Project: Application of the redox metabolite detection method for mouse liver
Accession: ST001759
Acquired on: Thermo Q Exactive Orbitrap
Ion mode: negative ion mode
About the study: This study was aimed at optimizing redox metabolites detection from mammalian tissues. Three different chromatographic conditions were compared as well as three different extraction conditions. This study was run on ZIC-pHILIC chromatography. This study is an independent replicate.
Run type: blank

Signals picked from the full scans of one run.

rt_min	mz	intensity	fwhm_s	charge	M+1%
9.23	114.020	2.0e4	20	-	-
9.23	197.155	2.0e4	12	-	-
9.23	94.038	1.5e4	8	-	-
9.26	235.954	2.3e4	29	-	-
9.26	259.921	1.7e4	12	-	-
9.26	165.056	1.4e4	6	-	-
9.26	126.093	1.2e4	8	-	-
9.26	506.831	1.1e4	14	-	-
9.28	262.153	1.9e4	8	-	-
9.28	126.020	1.7e4	15	-	-
9.28	292.192	1.6e4	9	-	-
9.28	275.935	1.5e4	8	-	-
9.28	116.072	1.3e4	21	-	-
9.28	168.949	1.3e4	8	-	-
9.31	112.040	2.4e4	102	-	-
9.31	249.171	2.2e4	8	-	-
9.31	123.009	1.8e4	12	-	-
9.31	179.056	1.7e4	20	-	-
9.31	201.113	1.5e4	8	-	-
9.31	330.873	1.3e4	5	-	-
9.31	134.865	1.3e4	12	-	-
9.31	164.955	1.2e4	12	-	-
9.33	166.066	1.9e4	14	-	-
9.33	170.082	1.5e4	8	-	-
9.33	234.922	1.4e4	24	-	-
9.33	97.030	1.3e4	14	-	-
9.33	229.935	1.1e4	8	-	-
9.35	398.873	1.8e4	9	-	-
9.36	368.872	2.0e4	3	-	-
9.36	163.077	1.8e4	17	-	-
9.36	450.818	1.7e4	6	-	-
9.36	150.938	1.5e4	17	-	-
9.36	381.232	1.3e4	8	-	-
9.36	464.991	1.3e4	12	-	-
9.36	241.057	1.3e4	12	-	-
9.36	322.863	1.2e4	12	-	-
9.38	282.911	1.9e4	8	-	-
9.38	187.061	1.9e4	30	-	-
9.38	212.075	1.8e4	6	-	-
9.38	123.045	1.6e4	48	-	-
9.38	206.937	1.6e4	20	-	-
9.38	247.170	1.4e4	37	-	-
9.38	283.256	1.2e4	7	-	-
9.41	183.139	1.7e4	11	-	-
9.41	255.901	1.6e4	8	-	-
9.41	336.869	1.3e4	9	-	-
9.43	500.815	1.3e4	12	-	-
9.43	183.968	2.2e4	18	-	-
9.43	233.924	1.8e4	24	-	-
9.43	136.974	1.8e4	12	-	-
9.43	254.907	1.7e4	5	-	-
9.43	116.035	1.7e4	6	-	-
9.43	201.077	1.5e4	8	-	-
9.43	388.834	1.2e4	6	-	-
9.43	221.155	1.2e4	4	-	-
9.46	154.015	2.1e4	15	-	-
9.46	125.900	2.0e4	6	-	-
9.46	125.024	1.9e4	20	-	-
9.46	130.051	1.7e4	27	-	-
9.46	77.970	1.5e4	11	-	-
9.46	348.883	1.2e4	9	-	-
9.46	167.108	1.2e4	6	-	-
9.48	364.873	2.1e4	3	-	-
9.48	213.150	2.0e4	23	-	-
9.48	212.075	1.7e4	8	-	-
9.48	431.031	1.4e4	9	-	-
9.51	157.051	2.3e4	65	-	-
9.51	172.917	2.2e4	27	-	-
9.51	156.952	2.2e4	27	-	-
9.51	310.902	2.0e4	7	-	-
9.51	134.961	1.9e4	35	-	-
9.51	221.118	1.6e4	20	-	-
9.51	223.077	1.5e4	3	-	-
9.51	166.044	1.5e4	27	-	-
9.51	412.849	1.5e4	5	-	-
9.51	305.249	1.4e4	10	-	-
9.51	321.896	1.3e4	9	-	-
9.51	107.934	1.2e4	9	-	-
9.53	167.038	2.3e4	41	-	-
9.53	159.103	2.0e4	36	-	-
9.53	149.061	1.8e4	20	-	-
9.53	253.145	1.6e4	5	-	-
9.53	83.014	1.3e4	12	-	-
9.53	267.144	1.3e4	6	-	-
9.56	308.883	2.1e4	9	-	-
9.56	311.891	2.1e4	4	-	-
9.56	139.015	1.5e4	12	-	-
9.56	348.883	1.2e4	4	-	-
9.56	238.128	1.2e4	14	-	-
9.56	97.041	1.1e4	8	-	-
9.58	188.955	2.3e4	38	-	-
9.58	114.020	2.2e4	36	-	-
9.58	123.009	2.2e4	9	-	-
9.58	362.866	1.4e4	18	-	-
9.58	304.861	1.3e4	5	-	-
9.58	300.895	1.2e4	23	-	-
9.58	300.904	1.1e4	14	-	-
9.61	97.030	1.6e4	9	-	-
9.61	94.030	1.5e4	8	-	-
9.61	136.017	1.5e4	14	-	-
9.61	240.059	1.2e4	8	-	-
9.64	145.087	1.8e4	41	-	-
9.64	251.165	1.6e4	6	-	-
9.64	149.995	1.5e4	21	-	-
9.64	224.028	1.5e4	5	-	-
9.64	313.079	1.3e4	6	-	-
9.64	186.115	1.3e4	9	-	-
9.64	172.106	1.3e4	9	-	-
9.64	238.949	1.2e4	6	-	-
9.64	331.000	1.2e4	4	-	-
9.64	344.877	1.1e4	15	-	-
9.64	102.064	1.1e4	9	-	-
9.66	119.050	1.9e4	9	-	-
9.66	236.174	1.8e4	12	-	-
9.66	197.155	1.6e4	33	-	-
9.66	414.846	1.5e4	3	-	-
9.66	178.934	1.5e4	18	-	-
9.66	96.988	1.5e4	12	-	-
9.66	107.934	1.4e4	14	-	-
9.66	297.244	1.3e4	46	-	-
9.66	238.128	1.2e4	9	-	-
9.66	267.144	1.1e4	6	-	-
9.69	141.056	1.6e4	15	-	-
9.69	168.013	1.4e4	20	-	-
9.69	431.031	1.2e4	12	-	-
9.69	201.077	1.1e4	8	-	-
9.71	412.850	1.6e4	14	-	-
9.71	86.025	1.2e4	9	-	-
9.71	367.359	1.2e4	15	-	-
9.74	163.077	1.8e4	9	-	-
9.74	207.012	1.7e4	18	-	-
9.74	233.924	1.6e4	8	-	-
9.74	170.082	1.6e4	15	-	-
9.74	270.252	1.5e4	11	-	-
9.74	277.932	1.4e4	8	-	-
9.74	172.106	1.2e4	8	-	-
9.74	321.211	1.2e4	8	-	-
9.74	380.863	1.2e4	5	-	-
9.74	206.047	1.1e4	6	-	-
9.74	420.856	1.1e4	5	-	-
9.76	313.165	1.6e4	11	-	-
9.76	207.139	2.1e4	38	-	-
9.76	327.181	2.1e4	4	-	-
9.76	337.206	2.0e4	9	-	-
9.76	170.997	1.6e4	9	-	-
9.76	355.188	1.1e4	4	-	-
9.79	418.867	1.8e4	48	-	-
9.79	297.917	1.8e4	8	-	-
9.79	114.936	1.3e4	8	-	-
9.79	275.935	1.3e4	3	-	-
9.79	166.015	1.3e4	17	-	-
9.79	398.874	1.3e4	5	-	-
9.79	251.148	1.2e4	3	-	-
9.81	372.067	2.0e4	6	-	-
9.81	224.948	1.7e4	11	-	-
9.81	116.035	1.7e4	15	-	-
9.81	173.046	1.5e4	21	-	-
9.81	156.952	1.5e4	12	-	-
9.81	197.097	1.5e4	11	-	-
9.81	364.874	1.2e4	8	-	-
9.84	167.038	2.3e4	116	-	-
9.84	142.051	1.7e4	8	-	-
9.84	182.956	1.7e4	38	-	-
9.84	321.896	1.5e4	5	-	-
9.84	201.077	1.4e4	12	-	-
9.84	438.865	1.2e4	6	-	-
9.86	125.097	2.2e4	22	-	-
9.86	123.056	2.2e4	8	-	-
9.86	139.040	1.7e4	17	-	-
9.86	344.877	1.5e4	7	-	-
9.86	123.009	1.4e4	8	-	-
9.86	312.011	1.3e4	14	-	-
9.86	167.108	1.3e4	11	-	-
9.86	283.256	1.2e4	5	-	-
9.86	394.863	1.2e4	23	-	-
9.86	251.165	1.2e4	7	-	-
9.86	373.063	1.2e4	9	-	-
9.89	158.976	2.3e4	41	-	-
9.89	179.056	2.0e4	11	-	-
9.89	166.044	1.7e4	18	-	-
9.89	136.975	1.6e4	6	-	-
9.89	97.030	1.6e4	11	-	-
9.89	398.874	1.3e4	5	-	-
9.89	159.030	1.2e4	8	-	-
9.89	313.165	1.2e4	5	-	-
9.89	222.923	1.2e4	6	-	-
9.89	247.170	1.1e4	20	-	-
9.91	141.056	2.1e4	54	-	-
9.91	164.940	1.8e4	39	-	-
9.91	80.012	1.6e4	39	-	-
9.91	414.847	1.3e4	6	-	-
9.91	149.995	1.3e4	16	-	-
9.91	291.160	1.3e4	29	-	-
9.91	422.833	1.2e4	13	-	-
9.94	163.113	2.1e4	48	-	-
9.94	291.895	2.1e4	5	-	-
9.94	190.919	2.0e4	49	-	-
9.94	212.075	2.0e4	36	-	-
9.94	139.015	1.8e4	8	-	-
9.94	500.815	1.7e4	3	-	-
